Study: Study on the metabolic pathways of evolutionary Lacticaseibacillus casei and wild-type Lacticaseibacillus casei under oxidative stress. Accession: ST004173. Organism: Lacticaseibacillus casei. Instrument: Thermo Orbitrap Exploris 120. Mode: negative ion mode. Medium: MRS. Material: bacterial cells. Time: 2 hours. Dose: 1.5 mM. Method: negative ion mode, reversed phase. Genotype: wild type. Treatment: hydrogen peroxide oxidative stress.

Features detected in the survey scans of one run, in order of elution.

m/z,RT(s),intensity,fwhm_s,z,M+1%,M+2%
84.0440,223,6.1e5,1,-,-,-
121.0295,223,3.0e6,2,1,7,-
372.1564,223,2.8e6,2,1,23,-
91.0037,223,1.6e6,75,-,-,-
195.0776,223,1.0e6,2,-,-,-
483.2460,223,4.7e5,3,-,-,-
732.3947,223,4.3e5,4,-,-,-
685.3185,224,2.0e6,3,2,77,-
390.1670,224,1.1e6,2,1,26,-
130.0510,224,7.2e5,3,-,-,-
971.5286,224,6.9e5,3,1,49,23
565.2993,224,5.5e5,3,-,-,-
112.9993,224,5.2e5,89,-,-,-
368.1613,224,5.0e5,3,-,-,-
767.4289,224,2.4e6,2,1,37,11
455.2512,224,1.6e6,2,1,24,-
641.2919,224,1.4e6,2,2,64,-
585.3045,224,1.2e6,4,1,42,-
84.0443,224,1.1e6,2,-,-,-
488.2629,224,1.1e6,3,-,-,-
792.3708,224,9.1e5,2,1,61,44
243.0987,224,6.6e5,2,-,-,-
491.2294,224,6.1e5,2,1,20,41
443.1943,224,5.7e5,3,1,34,-
84.1559,224,4.9e5,2,-,-,-
625.3361,224,2.4e6,3,1,39,10
841.4217,224,1.6e6,2,1,38,45
575.2712,224,1.3e6,2,2,57,-
201.0881,224,1.0e6,3,-,-,-
326.1722,224,6.4e5,3,1,17,-
206.0823,224,5.3e5,2,1,24,-
812.4419,225,3.1e6,2,1,45,13
685.3678,225,5.0e5,3,1,50,-
690.3359,225,1.5e6,2,1,42,10
314.1722,225,1.2e6,2,-,-,-
257.1144,225,1.1e6,6,1,13,-
173.0820,225,7.2e5,2,-,-,-
362.9499,225,6.3e5,2,-,-,-
364.9469,225,4.9e5,2,-,-,-
443.1578,225,4.4e5,2,1,33,-
454.2306,225,4.3e5,5,-,-,-
376.1644,225,2.8e6,5,1,20,32
243.1714,225,9.6e5,3,1,13,-
733.3891,225,5.8e5,3,1,34,-
469.2305,225,5.7e5,5,-,-,-
350.1489,225,5.1e5,4,-,-,-
811.4550,225,2.6e6,2,-,-,-
801.4260,225,1.0e6,2,1,38,38
89.0266,225,5.6e5,1,-,-,-
674.2795,225,4.7e5,3,1,39,-
885.4474,226,9.9e5,2,1,37,37
404.1831,226,4.7e5,3,-,-,-
470.2425,226,4.1e5,2,1,40,-
620.3094,226,2.3e6,3,1,33,11
385.1405,226,1.5e6,1,1,21,-
129.0193,226,1.3e6,6,-,-,-
581.2942,226,9.3e5,2,1,33,-
301.1406,226,6.4e5,8,-,-,-
723.3304,226,5.1e5,3,1,37,-
761.4210,226,4.8e5,2,1,45,-
183.0663,226,4.7e5,2,-,-,-
264.0878,227,3.1e6,2,1,15,-
356.9020,227,1.6e6,2,1,13,7
611.3048,227,8.1e5,2,-,-,-
680.3269,227,7.8e5,3,1,26,-
246.0773,227,6.5e5,2,-,-,-
602.3310,227,5.7e5,3,1,38,-
651.3251,227,1.1e6,3,1,45,-
471.2620,227,7.6e5,3,1,35,-
329.1355,227,6.5e5,4,-,-,-
777.4133,227,5.9e5,2,1,39,-
405.2243,227,4.7e5,3,-,-,-
187.0071,227,3.3e6,2,1,8,4
855.4815,227,2.5e6,2,1,43,13
117.0193,227,1.1e6,70,-,-,-
236.0929,227,8.9e5,2,-,-,-
498.2572,227,5.9e5,3,1,27,-
845.4527,227,5.5e5,2,1,37,37
468.2466,227,5.3e5,4,-,-,-
929.4738,227,5.3e5,2,1,44,42
546.2602,227,4.8e5,2,-,-,-
647.2683,227,4.3e5,3,-,-,-
793.4109,227,1.5e6,2,1,41,11
437.2406,227,9.0e5,5,1,20,-
389.1930,227,5.8e5,3,1,21,-
217.1081,227,5.8e5,2,-,-,-
564.2596,227,4.6e5,2,1,36,29
412.2008,227,4.3e5,2,-,-,-
101.0244,228,1.3e6,2,-,-,-
186.0772,228,9.3e5,3,-,-,-
328.1879,228,7.8e5,2,1,13,-
632.2394,228,7.2e5,4,1,34,-
560.2363,228,6.8e5,3,1,25,-
407.2036,228,6.4e5,3,1,25,-
575.2471,228,5.6e5,5,-,-,-
208.0615,228,2.4e6,2,1,10,-
899.5074,228,1.8e6,2,1,45,16
112.9856,228,1.2e6,24,-,-,-
213.0882,228,5.9e5,2,-,-,-
983.5284,228,2.6e6,2,1,49,18
188.0929,228,5.5e5,2,-,-,-
560.2691,229,9.8e5,5,2,58,-
91.0480,229,8.0e5,2,-,-,-
617.2582,229,4.8e5,3,-,-,-
572.2727,229,1.2e6,2,1,34,-
488.2151,229,8.6e5,3,1,33,-
101.0244,229,1.4e6,3,-,-,-
943.5335,229,1.1e6,2,1,51,17
179.0350,229,7.3e5,3,1,14,-
244.1191,229,6.5e5,3,-,-,-
461.2030,229,4.9e5,2,1,33,-
411.2249,230,1.4e6,3,1,19,-
366.9238,230,1.1e6,2,1,17,97
228.0878,230,9.6e5,2,-,-,-
865.4663,230,6.9e5,2,1,38,17
894.5096,230,6.1e5,2,1,44,-
294.9108,230,4.9e5,3,-,-,-
235.0725,230,4.6e5,2,1,23,-
439.2563,231,6.8e5,4,-,-,-
987.5600,231,6.0e5,2,1,46,-
909.4920,231,5.8e5,2,1,46,18
231.0776,231,3.2e6,2,1,14,-
374.1720,231,7.8e5,2,1,24,-
410.1488,231,5.6e5,2,1,23,29
425.2406,231,4.8e5,3,1,27,-
802.3053,231,4.6e5,3,1,48,-
396.9344,231,7.6e5,2,1,12,69
289.1195,231,6.4e5,3,1,18,-
147.0452,231,6.3e5,2,-,-,-
233.0432,231,5.1e5,2,-,-,-
325.8974,231,5.0e5,3,-,-,-
327.8944,231,4.9e5,2,-,-,-
293.9146,231,4.9e5,2,-,-,-
678.3837,231,4.6e5,2,1,40,-
228.1242,231,4.2e5,2,-,-,-
162.8391,231,2.2e6,25,-,-,-
160.8421,231,2.1e6,25,-,-,-
538.3612,231,8.4e5,2,1,29,-
164.8361,231,7.3e5,19,-,-,-
397.2093,231,5.2e5,6,-,-,-
690.3837,231,4.2e5,2,1,37,-
257.1508,232,2.0e6,2,1,15,-
271.1664,232,1.9e6,2,1,16,-
892.4316,232,8.1e5,3,1,50,16
307.1430,232,6.0e5,2,-,-,-
293.1274,232,5.1e5,2,-,-,-
171.0664,232,1.8e6,3,1,9,-
174.0561,232,5.6e5,2,-,-,-
953.5179,232,4.8e5,3,1,50,-
517.2307,232,4.6e5,3,1,40,-
665.3407,232,5.0e5,3,1,55,-
201.8021,233,1.6e6,20,-,-,-
245.0932,233,1.2e6,2,1,13,-
587.3301,233,1.0e6,2,1,30,-
231.1239,233,4.1e5,2,-,-,-
273.1093,233,9.1e5,2,1,13,49
241.1082,233,9.9e5,2,1,15,-
193.8156,234,8.0e5,17,-,-,-
164.0354,234,7.2e5,2,-,-,-
271.1300,234,5.0e5,5,-,-,-
483.2463,234,1.4e6,3,1,27,-
273.1456,234,4.7e5,4,1,14,-
262.0722,234,4.5e5,2,1,19,-
204.0666,234,2.8e6,2,1,13,-
639.3146,234,6.6e5,3,1,40,-
257.0456,234,5.0e5,2,1,20,-
503.2150,234,4.3e5,3,-,-,-
201.0881,235,6.8e5,2,-,-,-
431.1937,235,5.5e5,3,1,26,-
342.1094,235,7.2e5,2,1,19,-
471.2259,235,4.9e5,3,1,29,-
278.1035,235,4.2e5,3,1,17,-
718.3673,235,8.5e5,2,1,43,10
706.3310,236,5.3e5,3,1,39,-
439.2074,236,8.9e5,2,1,32,-
186.1136,236,1.5e6,2,1,11,-
101.0244,236,1.4e6,7,-,-,-
258.0984,236,1.4e6,4,1,12,-
244.0828,236,9.4e5,3,1,10,-
222.0773,236,4.3e5,2,-,-,-
669.3987,237,2.7e6,2,1,39,9
390.1802,237,1.9e6,3,1,21,33
508.2780,237,1.9e6,2,1,27,-
467.2137,237,6.7e5,2,1,21,-
637.2269,237,4.2e5,3,1,32,-
354.2034,237,3.0e6,3,1,17,3
235.9262,237,5.1e5,60,-,-,-
536.3093,237,7.8e5,2,1,28,-
451.2564,238,6.1e5,5,1,26,-
340.1877,238,1.2e6,3,-,-,-
117.0194,238,1.1e6,4,-,-,-
269.0457,239,1.9e6,2,1,16,-
296.0777,239,8.1e5,2,1,16,-
96.9696,239,7.4e5,5,-,-,-
245.1145,239,5.7e5,2,1,11,-
343.2126,239,4.8e5,8,1,24,-
178.0511,240,1.2e6,2,-,-,-
229.0620,240,1.1e6,2,1,10,-
179.0351,240,6.6e5,4,-,-,-
186.0773,240,6.4e5,3,-,-,-
231.1239,240,5.6e5,2,-,-,-
216.0878,240,4.8e5,2,-,-,-
517.2671,241,6.2e5,2,1,32,-
91.0036,241,1.4e6,1,-,-,-
796.4213,241,4.3e5,2,1,37,-
374.1721,242,1.9e6,5,1,21,3
144.0666,243,3.0e6,3,1,7,-
96.9696,243,7.6e5,10,-,-,-
424.1644,243,6.7e5,2,1,22,27
562.1947,243,4.8e5,3,1,32,-
91.0037,243,1.5e6,5,-,-,-
388.1878,243,1.3e6,2,1,21,-
220.0980,243,9.4e5,2,1,19,-
230.1035,243,7.7e5,3,1,13,-
268.9316,243,6.4e5,3,-,-,-
796.3781,243,2.6e6,2,1,49,12
215.1038,243,6.8e5,3,1,11,-
509.2622,243,5.7e5,3,1,24,-
101.0244,244,1.3e6,11,-,-,-
485.2410,244,7.4e5,3,1,28,-
144.0455,244,2.1e6,2,1,9,-
271.1664,244,9.5e5,8,1,14,-
345.2282,244,1.0e6,4,1,19,-
556.2782,245,5.2e5,2,1,37,8
217.0177,245,5.9e5,3,1,12,-
243.1238,245,5.3e5,2,-,-,-
149.0608,245,4.6e5,2,-,-,-
570.2935,246,5.5e5,2,1,30,-
285.1820,246,4.5e5,4,-,-,-
116.9285,247,5.8e5,1,-,-,-
112.9993,247,4.7e5,6,-,-,-
745.3572,247,2.8e6,3,1,45,12
213.8893,247,5.3e5,28,-,-,-
156.1030,248,8.2e5,3,1,9,-
117.0194,249,1.1e6,11,-,-,-
217.0619,249,5.0e5,2,1,11,-
131.0350,249,5.5e5,13,-,-,-
491.2862,249,4.1e5,4,1,27,-
128.0353,249,8.5e5,188,1,9,-
417.1568,249,4.8e5,2,1,25,-
261.1376,249,4.1e5,30,1,16,-
129.0194,250,1.1e6,21,-,-,-
91.0036,250,1.5e6,3,1,5,-
243.1351,250,4.8e5,4,1,12,-
182.9887,250,4.7e5,13,-,-,-
413.8921,250,2.2e6,3,1,19,99
289.0274,250,2.0e6,2,1,15,30
507.1087,250,1.9e6,2,1,38,8
116.0505,250,1.6e6,2,-,-,-
178.0510,250,1.6e6,2,-,-,-
200.1292,250,1.2e6,4,1,11,-
417.8859,250,6.5e5,2,1,23,11
88.0040,250,5.3e5,13,-,-,-
112.9993,250,4.9e5,7,-,-,-
302.9159,250,4.2e5,2,1,15,71
129.0194,250,1.1e6,21,1,10,-
275.1290,250,9.6e5,2,1,17,-
197.0223,250,5.3e5,27,-,-,-
101.0244,251,1.2e6,16,-,-,-
299.2343,251,5.1e5,2,1,20,-
96.9601,251,4.4e5,9,-,-,-
91.0037,251,1.7e6,3,1,4,-
117.0193,251,1.2e6,1,1,6,-
508.2779,251,6.1e5,3,-,-,-
397.2093,252,8.6e5,2,1,24,-
238.1086,252,4.7e5,2,-,-,-
300.1566,252,4.2e5,2,-,-,-
283.0613,253,6.0e5,2,1,20,-
234.0772,253,2.3e6,2,1,15,-
190.0874,253,6.5e5,2,1,16,-
137.0244,254,1.2e6,3,1,8,-
327.2402,254,5.6e5,2,1,19,-
200.0929,254,1.0e6,3,1,11,-
215.0328,254,5.3e5,32,-,-,-
236.0963,254,9.9e5,3,1,11,6
299.1613,255,5.3e5,4,1,17,-
205.8398,255,8.1e5,27,-,-,-
138.0197,255,1.1e6,3,1,7,-
234.1137,256,1.7e6,2,1,16,-
207.8368,256,8.5e5,25,-,-,-
228.1606,256,6.8e5,2,1,13,-
75.0087,257,3.2e6,11,-,-,-
91.0037,257,1.5e6,3,-,-,-
119.0350,257,5.1e5,5,-,-,-
382.1984,257,7.9e5,2,1,23,-
285.1457,258,5.1e5,2,1,17,-
347.2438,258,1.3e6,2,1,23,-
91.0037,258,1.4e6,2,-,-,-
514.2846,258,1.1e6,3,1,29,6
664.3680,258,4.4e5,3,1,33,-
257.8192,259,9.0e5,18,-,-,-
343.0490,259,8.9e5,2,1,16,35
119.0350,259,5.0e5,14,-,-,-
307.0725,259,1.9e6,2,1,19,-
255.8222,259,9.3e5,17,-,-,-
88.0040,259,4.8e5,4,-,-,-
100.9336,260,3.0e6,5,-,-,-
91.0037,260,1.3e6,2,-,-,-
527.2514,260,6.0e5,2,1,37,-
257.0456,260,1.4e6,2,1,18,-
112.9993,260,4.5e5,7,-,-,-
117.9287,261,7.5e5,5,-,-,-
649.3572,261,4.6e5,2,1,33,-
96.9601,262,4.6e5,27,-,-,-
101.9337,262,4.9e5,5,-,-,-
327.2178,262,1.5e6,4,1,20,-
91.0037,262,1.4e6,3,-,-,-
214.1449,263,1.9e6,3,1,12,-
117.9287,263,9.3e5,3,-,-,-
267.0661,264,5.4e5,3,-,-,-
88.0040,264,4.6e5,3,-,-,-
144.9235,264,2.1e6,7,-,-,-
215.1289,265,1.1e6,2,1,12,-
144.9235,265,2.7e6,1,-,-,-
181.0871,266,5.0e5,3,1,16,-
214.1086,266,5.1e5,3,1,14,-
91.0036,266,1.4e6,3,-,-,-
271.0613,266,4.8e5,2,1,22,-
101.9337,267,9.1e5,4,-,-,-
117.9287,267,1.7e6,4,-,-,-
429.8870,267,2.1e6,2,1,19,101
305.0223,267,1.2e6,2,1,17,35
248.1292,267,2.6e6,2,1,17,-
539.0985,267,1.8e6,2,1,33,8
433.8807,267,6.1e5,2,1,23,-
88.0040,268,5.8e5,80,-,-,-
91.0037,269,1.6e6,4,1,3,-
118.9269,269,5.1e5,6,-,-,-
365.2100,269,2.0e6,3,1,20,33
243.1351,269,1.2e6,3,1,13,-
101.0244,269,1.1e6,1,-,-,-
87.0088,269,3.3e6,10,-,-,-
429.1585,269,5.5e5,3,1,27,46
397.2207,269,5.3e5,3,1,26,-
131.0350,269,4.9e5,15,-,-,-
131.0714,270,5.1e5,5,-,-,-
129.0557,270,9.8e5,14,-,-,-
75.0088,271,3.0e6,5,-,-,-
464.3019,271,1.3e6,2,1,30,6
101.0244,271,1.1e6,3,-,-,-
96.9696,271,7.5e5,3,-,-,-
183.0048,271,5.2e5,3,-,-,-
283.0759,271,5.0e5,2,1,13,-
251.0960,272,1.3e6,3,1,14,7
355.2714,272,9.7e5,2,1,19,-
129.0194,272,8.4e5,6,-,-,-
227.1290,272,5.1e5,3,1,16,-
91.0039,273,1.1e6,2,-,-,-
957.5068,273,4.3e5,3,1,56,20
327.2178,273,9.4e5,6,1,21,-
96.9696,273,7.7e5,3,-,-,-
119.0350,274,5.0e5,3,-,-,-
282.1137,274,9.8e5,2,1,18,-
358.1659,274,5.2e5,2,1,30,-
113.0244,275,6.5e5,5,-,-,-
134.8947,275,3.3e6,1,-,-,-
131.0714,275,4.9e5,7,-,-,-
977.4886,276,1.7e6,3,1,54,47
118.9269,277,7.0e5,7,-,-,-
113.0244,277,6.3e5,2,-,-,-
116.9319,277,4.3e5,2,1,12,-
229.1446,277,7.8e5,2,1,14,-
115.9207,277,7.7e5,3,-,-,-
119.0350,277,5.1e5,7,-,-,-
275.1688,277,4.6e5,16,-,-,-
117.0194,278,8.8e5,7,-,-,-
246.9811,279,3.1e6,3,1,7,4
118.9269,279,8.0e5,2,-,-,-
101.9339,279,1.6e6,3,-,-,-
101.0244,279,1.1e6,3,-,-,-
87.0087,280,3.0e6,9,-,-,-
375.1841,280,5.4e5,4,1,27,-
324.2312,280,4.7e5,2,1,21,34
129.0194,280,8.4e5,15,-,-,-
98.9392,280,8.3e5,13,-,-,-
303.0067,280,1.0e6,2,1,16,29
101.9338,281,1.8e6,2,-,-,-
257.1508,281,8.8e5,3,1,15,-
112.9993,281,4.5e5,66,-,-,-
957.5070,281,2.5e6,2,1,47,17
96.9696,281,6.7e5,3,-,-,-
947.4783,281,6.3e5,2,1,64,58
911.5015,281,2.2e6,2,1,57,16
91.0037,281,1.5e6,9,-,-,-
115.9207,282,8.3e5,3,-,-,-
795.4541,282,1.7e6,2,1,51,16
228.1242,282,1.2e6,3,1,11,-
251.1289,282,4.3e5,2,-,-,-
262.1450,283,7.3e5,2,1,18,-
75.0088,283,2.9e6,3,-,-,-
262.1086,283,6.9e5,3,1,20,-
101.0244,283,9.8e5,1,-,-,-
296.0929,284,4.4e5,2,1,25,-
113.0244,284,6.1e5,2,-,-,-
291.1352,284,4.3e5,2,1,18,-
75.0087,285,2.7e6,1,-,-,-
118.9269,285,1.2e6,6,-,-,-
117.0193,285,8.2e5,1,-,-,-
353.2333,285,4.5e5,3,1,30,-
96.9696,285,6.6e5,5,-,-,-
